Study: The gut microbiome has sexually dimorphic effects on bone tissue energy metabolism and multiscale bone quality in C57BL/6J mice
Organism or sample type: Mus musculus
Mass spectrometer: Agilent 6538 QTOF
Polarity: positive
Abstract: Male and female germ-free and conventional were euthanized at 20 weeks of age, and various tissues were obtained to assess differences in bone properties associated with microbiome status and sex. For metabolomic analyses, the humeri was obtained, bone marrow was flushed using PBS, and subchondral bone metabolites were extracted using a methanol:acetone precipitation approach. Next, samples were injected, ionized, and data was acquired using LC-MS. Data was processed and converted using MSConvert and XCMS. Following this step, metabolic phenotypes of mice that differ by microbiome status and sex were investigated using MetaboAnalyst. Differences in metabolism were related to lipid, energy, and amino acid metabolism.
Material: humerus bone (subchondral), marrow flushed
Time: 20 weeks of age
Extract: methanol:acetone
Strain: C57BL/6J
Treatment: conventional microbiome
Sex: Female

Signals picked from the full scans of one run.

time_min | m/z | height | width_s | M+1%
22.19 | 124.710 | 1.6e3 | 8 | -
22.19 | 124.722 | 1.3e3 | 12 | -
22.19 | 124.738 | 1.3e3 | 11 | -
22.21 | 175.118 | 2.5e3 | 18 | -
22.21 | 318.884 | 1.7e3 | 19 | -
22.23 | 151.121 | 3.4e3 | 11 | -
22.23 | 301.134 | 1.6e3 | 11 | -
22.23 | 124.683 | 1.6e3 | 15 | -
22.25 | 242.840 | 1.7e3 | 14 | -
22.25 | 338.337 | 1.7e3 | 27 | -
22.28 | 174.143 | 3.1e3 | 94 | -
22.28 | 213.139 | 1.6e3 | 12 | -
22.30 | 175.952 | 3.5e3 | 16 | -
22.30 | 349.176 | 3.0e3 | 25 | -
22.30 | 438.194 | 2.7e3 | 23 | -
22.30 | 389.243 | 2.3e3 | 35 | -
22.32 | 162.992 | 2.8e3 | 12 | -
22.32 | 369.880 | 2.0e3 | 15 | -
22.32 | 116.102 | 2.0e3 | 10 | -
22.32 | 453.164 | 1.9e3 | 15 | -
22.32 | 218.103 | 1.9e3 | 16 | -
22.32 | 188.026 | 1.5e3 | 12 | -
22.35 | 252.871 | 2.1e3 | 14 | -
22.37 | 215.119 | 3.0e3 | 121 | -
22.37 | 245.127 | 2.1e3 | 12 | -
22.37 | 331.204 | 1.9e3 | 37 | -
22.39 | 522.586 | 2.3e3 | 14 | -
22.39 | 231.058 | 1.8e3 | 16 | -
22.41 | 245.095 | 3.3e3 | 95 | -
22.44 | 437.867 | 3.8e3 | 40 | -
22.46 | 289.155 | 2.7e3 | 31 | -
22.46 | 161.101 | 2.7e3 | 20 | -
22.46 | 438.187 | 2.3e3 | 19 | -
22.46 | 298.340 | 2.1e3 | 10 | -
22.46 | 273.160 | 2.1e3 | 23 | -
22.46 | 217.077 | 1.9e3 | 27 | -
22.46 | 421.896 | 1.6e3 | 12 | -
22.48 | 245.133 | 2.1e3 | 19 | -
22.48 | 505.852 | 2.0e3 | 19 | -
22.50 | 198.125 | 5.6e3 | 44 | -
22.53 | 550.620 | 4.9e3 | 49 | -
22.53 | 259.108 | 3.1e3 | 38 | -
22.53 | 573.840 | 2.4e3 | 37 | -
22.53 | 368.423 | 2.4e3 | 11 | -
22.53 | 505.860 | 2.0e3 | 11 | -
22.57 | 206.890 | 2.8e3 | 31 | -
22.57 | 641.825 | 2.7e3 | 30 | -
22.57 | 268.257 | 2.0e3 | 11 | -
22.62 | 379.913 | 2.9e3 | 38 | -
22.62 | 625.854 | 2.6e3 | 33 | -
22.62 | 489.882 | 1.9e3 | 27 | -
22.64 | 295.147 | 3.0e3 | 106 | -
22.64 | 709.819 | 2.9e3 | 19 | -
22.64 | 551.624 | 2.2e3 | 29 | -
22.64 | 124.260 | 2.0e3 | 11 | -
22.66 | 134.016 | 2.9e3 | 27 | -
22.66 | 213.144 | 2.6e3 | 33 | -
22.66 | 777.799 | 2.6e3 | 34 | -
22.69 | 139.117 | 4.6e3 | 69 | -
22.69 | 515.882 | 3.0e3 | 90 | -
22.69 | 557.874 | 2.6e3 | 30 | -
22.69 | 215.124 | 2.6e3 | 11 | -
22.71 | 404.905 | 5.5e3 | 12 | -
22.71 | 368.417 | 2.7e3 | 15 | -
22.71 | 133.956 | 2.4e3 | 16 | -
22.71 | 410.847 | 2.3e3 | 14 | -
22.75 | 693.843 | 3.2e3 | 49 | -
22.75 | 546.823 | 2.2e3 | 16 | -
22.78 | 845.790 | 2.2e3 | 49 | -
22.80 | 104.104 | 7.9e3 | 44 | -
22.80 | 284.907 | 2.8e3 | 60 | -
22.80 | 625.863 | 2.6e3 | 11 | -
22.80 | 462.862 | 2.0e3 | 5 | -
22.82 | 719.843 | 3.4e3 | 64 | -
22.82 | 761.829 | 2.4e3 | 22 | -
22.82 | 870.791 | 2.2e3 | 12 | -
22.84 | 116.102 | 3.2e3 | 16 | -
22.84 | 626.838 | 2.6e3 | 25 | -
22.89 | 530.847 | 2.9e3 | 11 | -
22.91 | 404.912 | 6.9e3 | 34 | -
22.91 | 651.855 | 2.7e3 | 37 | -
22.94 | 166.133 | 6.0e3 | 8 | -
22.94 | 786.826 | 2.4e3 | 19 | -
22.94 | 734.812 | 2.3e3 | 26 | -
22.96 | 598.842 | 4.5e3 | 91 | -
22.96 | 666.822 | 3.0e3 | 79 | -
22.96 | 898.788 | 1.8e3 | 10 | -
23.00 | 192.155 | 2.6e3 | 23 | -
23.00 | 913.779 | 2.4e3 | 12 | -
23.00 | 1178.760 | 1.7e3 | 10 | -
23.03 | 352.890 | 6.9e3 | 101 | -
23.03 | 349.176 | 2.5e3 | 44 | -
23.05 | 705.573 | 3.0e3 | 162 | -
23.05 | 389.243 | 2.5e3 | 7 | -
23.07 | 422.875 | 3.8e3 | 116 | -
23.07 | 682.794 | 2.9e3 | 26 | -
23.07 | 530.855 | 2.7e3 | 20 | -
23.07 | 750.783 | 2.7e3 | 46 | -
23.09 | 540.887 | 7.6e3 | 10 | -
23.09 | 139.100 | 6.2e3 | 12 | -
23.09 | 818.770 | 2.1e3 | 33 | -
23.14 | 227.158 | 2.6e3 | 60 | -
23.16 | 146.978 | 2.9e3 | 14 | -
23.16 | 898.784 | 2.0e3 | 15 | -
23.19 | 368.423 | 2.4e3 | 15 | -
23.19 | 161.013 | 2.1e3 | 10 | -
23.25 | 162.992 | 4.4e3 | 10 | -
23.25 | 490.861 | 2.6e3 | 11 | -
23.28 | 938.769 | 2.9e3 | 87 | -
23.28 | 870.781 | 2.8e3 | 74 | -
23.28 | 786.826 | 2.3e3 | 41 | -
23.30 | 558.852 | 2.8e3 | 61 | -
23.32 | 694.824 | 3.3e3 | 105 | -
23.32 | 1168.735 | 2.7e3 | 69 | -
23.32 | 990.787 | 2.4e3 | 64 | -
23.34 | 760.812 | 8.0e3 | 91 | -
23.34 | 488.867 | 7.1e3 | 109 | -
23.34 | 474.934 | 2.8e3 | 16 | -
23.34 | 802.797 | 2.4e3 | 41 | -
23.39 | 762.809 | 3.7e3 | 56 | -
23.41 | 556.856 | 7.7e3 | 98 | -
23.41 | 923.806 | 2.9e3 | 109 | -
23.41 | 1006.759 | 2.6e3 | 23 | -
23.43 | 124.163 | 2.6e3 | 12 | -
23.43 | 854.815 | 2.6e3 | 94 | -
23.46 | 744.848 | 6.0e3 | 12 | -
23.46 | 139.104 | 5.7e3 | 75 | -
23.46 | 830.796 | 2.7e3 | 63 | -
23.48 | 1178.760 | 4.1e3 | 74 | -
23.48 | 771.845 | 2.4e3 | 18 | -
23.48 | 1152.762 | 2.4e3 | 14 | -
23.48 | 1074.746 | 1.9e3 | 16 | -
23.50 | 651.855 | 3.0e3 | 22 | -
23.50 | 1016.791 | 2.8e3 | 60 | -
23.50 | 431.913 | 2.7e3 | 35 | -
23.50 | 966.772 | 2.2e3 | 20 | -
23.50 | 907.816 | 2.1e3 | 12 | -
23.50 | 227.037 | 2.1e3 | 26 | -
23.53 | 624.837 | 7.7e3 | 110 | -
23.53 | 1042.790 | 7.1e3 | 50 | -
23.53 | 896.787 | 5.8e3 | 86 | -
23.53 | 964.773 | 4.5e3 | 97 | -
23.53 | 991.791 | 2.1e3 | 19 | -
23.55 | 744.839 | 6.3e3 | 64 | -
23.55 | 1032.762 | 4.2e3 | 82 | -
23.55 | 437.183 | 2.9e3 | 23 | -
23.55 | 922.801 | 2.4e3 | 65 | -
23.57 | 974.801 | 8.0e3 | 75 | -
23.57 | 1246.747 | 3.1e3 | 61 | -
23.57 | 1236.719 | 2.8e3 | 41 | -
23.57 | 626.838 | 2.6e3 | 56 | -
23.57 | 898.785 | 2.5e3 | 23 | -
23.59 | 828.802 | 6.3e3 | 94 | -
23.59 | 1100.748 | 3.8e3 | 59 | -
23.59 | 880.816 | 3.5e3 | 80 | -
23.59 | 839.832 | 2.6e3 | 59 | -
23.59 | 1059.781 | 2.1e3 | 26 | -
23.62 | 1110.776 | 5.3e3 | 53 | -
23.62 | 812.830 | 3.6e3 | 99 | -
23.62 | 948.806 | 3.5e3 | 71 | -
23.62 | 1314.735 | 2.4e3 | 34 | -
23.62 | 1084.779 | 2.1e3 | 27 | -
23.62 | 268.257 | 2.1e3 | 7 | -
23.62 | 124.175 | 1.7e3 | 22 | -
23.64 | 162.996 | 4.8e3 | 15 | -
23.73 | 1006.762 | 2.2e3 | 12 | -
23.73 | 907.821 | 1.9e3 | 15 | -
23.75 | 676.854 | 8.2e3 | 102 | -
23.80 | 437.190 | 3.6e3 | 26 | -
23.82 | 771.845 | 1.9e3 | 12 | -
23.84 | 567.882 | 1.9e3 | 15 | -
23.89 | 762.809 | 2.6e3 | 20 | -
23.91 | 870.776 | 1.9e3 | 11 | -
23.93 | 141.134 | 2.5e3 | 7 | -
23.93 | 284.907 | 2.4e3 | 11 | -
23.93 | 289.155 | 2.2e3 | 26 | -
23.96 | 254.244 | 2.5e3 | 16 | -
23.98 | 922.795 | 1.8e3 | 7 | -
24.00 | 830.796 | 2.1e3 | 8 | -
24.03 | 116.106 | 3.1e3 | 34 | -
24.03 | 515.882 | 2.4e3 | 15 | -
24.05 | 124.160 | 1.8e3 | 18 | -
24.05 | 898.785 | 1.8e3 | 12 | -
24.09 | 111.088 | 3.0e3 | 14 | -
24.09 | 231.053 | 2.2e3 | 14 | -
24.09 | 215.124 | 1.7e3 | 8 | -
24.14 | 162.992 | 5.5e3 | 52 | -
24.14 | 298.971 | 3.8e3 | 11 | -
24.16 | 282.271 | 1.5e3 | 8 | -
24.18 | 269.991 | 2.8e3 | 30 | -
24.18 | 120.078 | 2.3e3 | 15 | -
24.18 | 284.907 | 2.0e3 | 20 | -
24.21 | 116.102 | 2.2e3 | 23 | -
24.21 | 651.864 | 2.1e3 | 15 | -
24.27 | 104.012 | 1.6e3 | 10 | -
24.30 | 188.026 | 2.6e3 | 8 | -
24.30 | 447.901 | 2.3e3 | 33 | -
24.30 | 254.244 | 1.9e3 | 8 | -
24.34 | 349.176 | 2.5e3 | 19 | -
24.37 | 744.839 | 3.2e3 | 20 | -
